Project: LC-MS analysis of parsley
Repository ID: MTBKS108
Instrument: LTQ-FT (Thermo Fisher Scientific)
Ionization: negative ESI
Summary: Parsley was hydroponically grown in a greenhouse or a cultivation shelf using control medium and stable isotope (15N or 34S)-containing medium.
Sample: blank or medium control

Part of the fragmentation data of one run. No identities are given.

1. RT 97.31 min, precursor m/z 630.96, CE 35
281.18	39
331.13	67
349.29	41
425.35	21
485.15	19
500.49	32
520.84	22
546.80	20
551.52	44
568.47	34
571.89	38
584.33	91
585.44	48
586.41	36
587.44	57
611.22	37
612.36	67
613.32	100

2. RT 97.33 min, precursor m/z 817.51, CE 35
419.45	2
535.98	2
537.33	100
538.29	13
561.25	42
562.20	4
563.12	3
571.20	1
579.33	4
580.15	2
756.74	1
771.34	4
773.67	5
781.51	1
796.78	1
799.41	6
800.44	2
815.35	2

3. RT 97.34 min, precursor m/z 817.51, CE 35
279.41	6
346.98	4
537.30	100
538.34	78
539.47	6
561.37	56
562.38	49
563.29	5
687.81	7
726.69	5
730.52	4
744.78	8
756.81	6
772.25	14
773.77	8
774.46	12
782.19	5
800.39	18

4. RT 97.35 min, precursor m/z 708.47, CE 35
277.26	45
278.29	30
279.19	89
280.31	46
435.51	16
445.48	12
447.42	13
481.69	10
536.67	10
537.38	13
601.67	23
648.16	19
650.20	22
661.71	20
663.83	22
664.72	15
689.70	100
690.80	37

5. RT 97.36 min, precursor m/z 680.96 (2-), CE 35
251.43	18
279.61	19
381.02	32
549.39	20
550.56	23
590.44	19
592.55	39
593.47	19
612.37	25
618.66	19
620.60	69
622.34	20
636.43	41
637.58	23
644.87	18
645.51	19
662.62	100
663.72	32

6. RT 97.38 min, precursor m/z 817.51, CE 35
255.35	1
283.01	2
399.03	1
495.50	2
537.32	100
538.31	16
555.24	7
561.28	61
562.41	9
575.59	2
579.33	4
618.32	2
640.50	2
649.70	1
757.03	5
773.41	3
799.51	10
809.81	3

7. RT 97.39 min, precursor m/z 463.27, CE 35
208.98	9
281.45	1
307.17	1
345.43	1
389.07	1
401.17	3
417.02	1
419.38	6
420.00	2
427.32	1
430.35	1
443.39	2
445.24	49
446.30	18
447.33	100
448.39	32
457.29	2
463.28	1

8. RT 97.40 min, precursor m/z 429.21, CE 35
143.94	9
158.94	7
160.91	7
161.89	5
177.01	5
354.54	11
367.44	5
368.35	4
369.22	9
371.29	4
385.30	8
393.34	17
395.53	6
396.32	4
399.51	5
409.99	5
411.18	100
414.47	9

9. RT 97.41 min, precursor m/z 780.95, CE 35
279.00	5
330.97	9
405.27	6
507.25	5
581.07	9
607.39	6
626.58	5
631.30	5
657.15	4
665.20	7
694.33	4
708.41	5
722.31	10
736.79	5
737.39	5
761.14	13
762.58	100
763.49	15

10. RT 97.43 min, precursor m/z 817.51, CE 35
280.87	2
537.34	100
538.39	18
555.38	3
561.35	64
562.53	4
579.32	2
703.77	2
719.56	2
727.48	2
755.07	5
755.86	2
770.91	3
773.68	2
797.00	2
798.96	2
799.79	6
800.76	2

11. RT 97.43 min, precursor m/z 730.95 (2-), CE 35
255.34	64
275.31	27
280.83	30
293.25	58
325.23	100
331.05	70
381.20	26
423.30	52
463.29	24
481.02	23
532.46	29
656.60	25
668.28	25
684.53	51
685.41	27
712.52	36
713.44	92
715.73	35

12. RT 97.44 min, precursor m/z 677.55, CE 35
415.61	7
489.55	9
565.20	10
569.71	9
577.37	14
589.80	10
609.16	14
612.88	8
614.63	7
615.87	11
617.77	10
619.59	9
631.18	16
633.63	42
641.65	11
643.08	13
644.88	6
659.42	100
